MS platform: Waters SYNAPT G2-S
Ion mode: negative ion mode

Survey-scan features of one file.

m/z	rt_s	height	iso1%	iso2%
152.895	24	3.6e2	-	-
116.986	33	1.8e3	-	-
115.989	33	1.7e3	-	-
177.040	37	3.4e3	-	-
217.119	37	1.4e3	-	-
145.098	38	1.2e3	-	-
217.030	38	6.3e2	-	-
135.029	39	2.8e3	-	-
165.040	39	2.7e3	-	-
191.056	39	2.2e3	-	-
215.032	39	1.5e3	-	-
221.065	39	4.9e2	-	-
387.114	40	3.7e3	-	-
665.216	40	2.8e3	-	-
351.057	40	2.4e3	-	-
300.040	40	2.0e3	-	-
152.002	40	2.0e3	-	-
711.221	40	1.3e3	-	-
835.282	40	1.0e3	-	-
143.035	40	8.8e2	-	-
212.024	40	8.6e2	-	-
281.088	40	5.7e2	-	-
173.057	41	3.6e3	-	-
466.124	41	3.5e3	-	-
144.030	41	2.4e3	-	-
701.194	41	2.4e3	-	-
503.162	41	2.2e3	-	-
117.019	41	1.7e3	-	-
119.034	41	1.3e3	-	-
549.169	41	1.3e3	-	-
207.050	41	8.8e2	-	-
113.024	41	8.5e2	-	-
703.190	41	8.5e2	-	-
241.980	41	7.7e2	-	-
128.034	41	5.6e2	-	-
308.098	41	4.2e2	-	-
156.001	41	3.8e2	-	-
601.138	42	4.0e3	-	-
369.104	42	3.1e3	-	-
111.019	42	3.1e3	-	-
159.030	42	2.5e3	-	-
106.981	42	2.4e3	-	-
146.046	42	2.3e3	-	-
158.045	42	1.4e3	-	-
351.099	42	1.4e3	-	-
116.035	42	1.0e3	-	-
163.061	42	9.3e2	-	-
187.109	42	5.7e2	-	-
303.058	42	3.8e2	-	-
298.025	42	3.0e2	-	-
291.036	43	7.5e2	-	-
204.033	43	6.4e2	-	-
322.045	43	6.3e2	-	-
442.985	44	4.2e3	-	-
458.958	44	3.7e3	-	-
492.962	44	1.2e3	-	-
540.956	44	8.4e2	-	-
252.055	44	7.9e2	-	-
695.188	44	7.7e2	-	-
188.057	44	7.2e2	-	-
857.244	44	7.0e2	-	-
464.967	44	6.4e2	-	-
387.020	44	4.2e2	-	-
435.959	46	3.3e3	-	-
635.012	46	2.9e3	-	-
187.072	46	1.9e3	-	-
235.042	46	1.8e3	-	-
191.399	46	1.4e3	-	-
191.382	46	1.3e3	-	-
191.428	46	1.1e3	-	-
191.407	46	1.0e3	-	-
191.418	46	9.6e2	-	-
111.225	46	7.6e2	-	-
111.252	46	7.5e2	-	-
111.259	46	6.7e2	-	-
192.981	46	5.3e2	-	-
191.439	46	4.8e2	-	-
191.444	47	1.1e3	-	-
111.232	47	8.5e2	-	-
613.023	47	6.3e2	-	-
650.986	48	2.1e3	-	-
208.028	48	1.8e3	-	-
427.011	48	1.4e3	-	-
310.969	48	1.1e3	-	-
152.986	48	9.0e2	-	-
443.988	48	6.6e2	-	-
326.944	48	4.7e2	-	-
1087.290	48	4.0e2	-	-
103.040	49	2.1e3	-	-
273.029	49	2.1e3	-	-
489.072	49	1.2e3	-	-
505.048	49	1.1e3	-	-
391.034	49	8.2e2	-	-
556.929	49	6.3e2	-	-
111.212	49	4.0e2	-	-
314.101	49	3.9e2	-	-
460.956	49	3.9e2	-	-
253.046	49	3.6e2	-	-
155.035	50	4.2e3	-	-
327.072	50	2.8e3	-	-
